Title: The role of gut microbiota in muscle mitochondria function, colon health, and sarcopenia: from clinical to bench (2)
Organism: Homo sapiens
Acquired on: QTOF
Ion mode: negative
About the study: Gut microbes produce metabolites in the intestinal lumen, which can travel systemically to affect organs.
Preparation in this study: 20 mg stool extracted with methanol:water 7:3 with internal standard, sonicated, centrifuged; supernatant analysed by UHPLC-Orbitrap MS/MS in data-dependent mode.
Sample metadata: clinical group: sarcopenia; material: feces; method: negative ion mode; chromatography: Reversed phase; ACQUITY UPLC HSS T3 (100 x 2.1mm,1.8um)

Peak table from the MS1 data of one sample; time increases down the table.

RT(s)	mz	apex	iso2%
731	177.957	4.2e2	-
731	388.887	4.1e2	-
731	457.997	4.0e2	-
731	652.923	3.9e2	-
731	476.962	3.7e2	-
731	190.985	3.4e2	-
731	472.967	2.8e2	-
731	510.905	2.5e2	-
732	270.974	8.8e2	-
732	238.969	8.6e2	-
732	368.922	8.3e2	-
732	413.912	5.9e2	-
732	650.866	3.5e2	-
732	176.985	6.9e2	-
732	175.963	6.9e2	-
732	350.947	5.0e2	-
732	415.907	4.9e2	-
732	395.939	3.5e2	-
733	210.931	1.2e3	-
733	381.957	5.0e2	-
733	316.978	4.4e2	-
733	263.035	3.3e2	-
733	395.274	4.2e2	-
733	254.997	3.7e2	-
733	372.885	3.6e2	-
734	204.000	8.1e2	-
734	212.927	8.1e2	-
734	101.002	3.7e2	-
734	221.025	3.4e2	-
734	370.889	4.1e2	-
734	434.919	3.0e2	-
735	237.950	1.2e3	-
735	379.961	8.0e2	-
735	190.978	4.6e2	-
735	143.991	3.1e2	-
735	239.946	4.0e2	-
735	494.295	2.7e2	-
736	197.963	3.5e2	-
736	352.917	1.1e3	-
736	194.879	3.3e2	-
737	61.989	1.1e3	-
737	212.902	6.4e2	-
737	276.930	6.1e2	-
737	214.896	5.7e2	-
737	213.906	5.9e2	-
737	103.977	5.6e2	-
738	186.886	5.2e2	-
738	215.901	4.7e2	-
738	206.974	4.1e2	-
738	114.949	2.8e2	-
738	240.924	8.9e2	-
738	274.917	6.8e2	-
738	188.882	5.8e2	-
738	119.947	4.5e2	-
738	159.940	3.8e2	-
739	129.870	4.9e2	-
739	178.951	4.7e2	-
739	242.919	3.6e2	-
739	254.948	1.1e3	-
739	148.968	5.8e2	-
739	172.830	5.1e2	-
739	141.937	3.6e2	-
739	279.233	3.0e2	-
740	145.865	1.2e3	-
740	194.956	1.1e3	-
740	216.880	8.6e2	-
740	170.833	5.8e2	-
740	147.861	5.0e2	-
740	150.938	4.9e2	-
740	168.834	4.3e2	-
741	143.868	1.3e3	-
741	191.857	9.9e2	-
741	189.861	9.8e2	-
741	177.913	7.8e2	-
741	218.876	6.3e2	-
741	172.882	6.1e2	-
741	259.816	8.8e2	-
742	168.913	1.0e3	-
742	166.835	9.2e2	-
742	190.853	8.8e2	-
742	171.889	7.0e2	-
742	94.981	6.3e2	-
742	170.910	6.0e2	-
742	146.866	5.7e2	-
742	198.808	5.5e2	-
742	182.929	5.4e2	-
742	92.929	5.2e2	-
742	253.846	4.3e2	-
742	192.849	2.9e2	-
742	294.853	2.8e2	-
742	202.941	2.8e2	-
743	955.968	9.3e2	-
743	173.886	6.1e2	-
743	196.811	4.5e2	-
743	163.839	3.7e2	-
743	208.825	3.7e2	-
743	193.816	1.0e3	-
743	97.932	7.9e2	-
743	250.873	2.8e2	-
743	277.771	2.3e2	-
744	216.854	8.1e2	-
745	115.921	4.6e2	-
745	280.867	3.8e2	-
745	199.902	3.8e2	-
745	983.990	3.4e2	-
745	245.895	1.1e3	-
745	217.870	4.2e2	-
745	217.851	3.5e2	-
745	277.891	2.8e2	-
745	222.952	1.2e3	-
745	241.793	8.2e2	-
745	243.790	5.4e2	-
745	197.930	5.3e2	-
745	161.915	3.2e2	-
745	110.984	2.4e2	-
746	201.905	4.0e2	-
747	177.913	5.7e2	-
748	157.863	2.9e2	-
748	201.835	4.4e2	-
748	134.867	4.1e2	-
748	148.968	3.2e2	-
749	206.976	3.1e2	-
749	179.910	3.1e2	-
749	141.017	5.4e2	-
750	981.015	3.1e2	-
751	217.862	3.7e2	-
751	173.886	3.2e2	-
751	281.247	2.8e2	-
751	297.732	2.5e2	-
752	249.978	3.7e2	-
753	181.839	3.6e2	-
753	184.885	3.2e2	-
753	255.860	3.2e2	-
753	170.911	2.6e2	-
754	92.929	3.3e2	-
754	189.957	2.8e2	-
754	146.966	1.3e3	-
755	198.907	1.2e3	-
755	127.871	6.9e2	-
755	200.904	4.3e2	-
755	201.890	3.6e2	-
755	185.875	3.0e2	-
756	223.848	9.3e2	-
756	177.845	9.0e2	-
756	125.874	7.8e2	-
756	179.842	9.1e2	-
756	122.894	5.3e2	-
758	101.925	2.8e2	-
759	134.865	2.9e2	-
759	181.937	4.5e2	-
761	374.805	6.7e2	-
761	472.771	3.3e2	-
761	152.917	5.8e2	-
761	245.867	3.3e2	-
762	314.875	5.8e2	-
762	196.885	5.2e2	-
762	450.790	4.3e2	-
763	352.823	1.0e3	-
763	183.877	4.3e2	-
763	250.846	4.0e2	-
763	358.839	2.6e2	-
763	466.759	2.5e2	-
763	178.963	6.6e2	-
763	218.887	5.2e2	-
764	248.845	6.2e2	-
764	87.926	4.7e2	-
764	196.924	4.3e2	-
764	167.904	4.3e2	-
764	332.837	3.2e2	-
765	179.882	9.7e2	-
765	367.788	6.6e2	-
765	346.814	5.5e2	-
765	257.924	4.5e2	-
765	135.915	3.7e2	-
765	238.888	6.7e2	-
765	384.760	4.7e2	-
765	212.901	4.0e2	-
765	259.838	3.6e2	-
765	345.808	2.4e2	-
766	271.835	3.2e2	-
766	336.857	5.9e2	-
766	390.772	3.9e2	-
766	272.828	3.8e2	-
767	150.938	8.1e2	-
767	243.844	7.1e2	-
767	383.755	3.3e2	-
768	368.790	6.7e2	-
768	389.769	6.3e2	-
768	488.738	4.1e2	-
768	200.945	3.5e2	-
768	345.809	3.1e2	-
768	1036.992	2.7e2	-
768	406.743	2.7e2	-
769	270.829	9.1e2	-
769	329.841	6.2e2	-
769	503.701	5.2e2	-
769	178.952	1.1e3	-
769	218.905	4.3e2	-
769	134.961	2.4e2	-
770	118.942	4.0e2	-
770	983.989	3.4e2	-
771	249.840	4.6e2	-
771	95.952	3.5e2	-
771	245.843	4.5e2	-
771	198.808	3.4e2	-
772	221.825	3.7e2	-
772	172.881	3.2e2	-
773	405.827	3.4e2	-
774	287.831	4.7e2	-
774	218.905	3.2e2	-
774	209.902	2.4e2	-
774	180.831	4.7e2	-
776	157.863	3.5e2	-
776	257.924	4.2e2	-
779	223.822	3.6e2	-
780	245.843	3.9e2	-
780	205.853	2.9e2	-
781	272.829	3.1e2	-
781	247.865	3.0e2	-
783	203.857	4.4e2	-
783	983.992	3.2e2	-
784	212.900	2.5e2	-
785	273.826	2.9e2	-
785	221.825	5.8e2	-
786	216.879	4.0e2	-
786	305.797	5.4e2	-
787	198.808	2.8e2	-
787	268.953	2.5e2	-
788	279.233	2.3e2	-
789	200.945	3.9e2	-
790	181.937	2.9e2	-
790	157.863	3.2e2	-
791	185.874	3.2e2	-
793	226.824	3.2e2	-
794	221.825	5.8e2	-
795	255.821	4.0e2	-
795	168.912	3.5e2	-
795	216.879	2.7e2	-
798	87.926	3.0e2	-
798	149.917	2.9e2	-
799	183.877	3.8e2	-
799	238.890	2.7e2	-
801	59.015	3.4e2	-
802	257.819	3.6e2	-
802	172.881	2.7e2	-
804	223.821	3.7e2	-
805	157.863	3.0e2	-
806	330.748	2.6e2	-
807	59.015	3.3e2	-
807	168.913	2.7e2	-
808	87.926	3.1e2	-
808	217.860	3.0e2	-
810	150.939	2.9e2	-
810	206.862	2.9e2	-
811	393.893	3.7e2	-
811	181.937	3.5e2	-
811	204.864	3.1e2	-
812	214.880	4.3e2	-
812	955.968	2.7e2	-
812	81.954	3.9e2	-
813	267.936	3.5e2	-
813	217.860	2.8e2	-
815	255.822	3.3e2	-
816	87.926	3.7e2	-
816	181.938	3.3e2	-
818	292.896	2.7e2	-
819	119.948	3.7e2	-
819	221.806	2.6e2	-
821	195.906	3.9e2	-
822	146.939	3.1e2	-
822	201.025	2.4e2	-
822	143.991	3.0e2	-
823	275.824	3.0e2	-
824	305.798	2.6e2	-
825	378.917	4.4e2	-
825	203.858	2.7e2	-
826	149.917	3.8e2	-
827	139.873	3.3e2	-
828	183.877	3.0e2	-
832	139.873	2.9e2	-
832	203.858	2.7e2	-
833	157.863	3.6e2	-
835	162.805	3.2e2	-
835	208.930	4.2e2	-
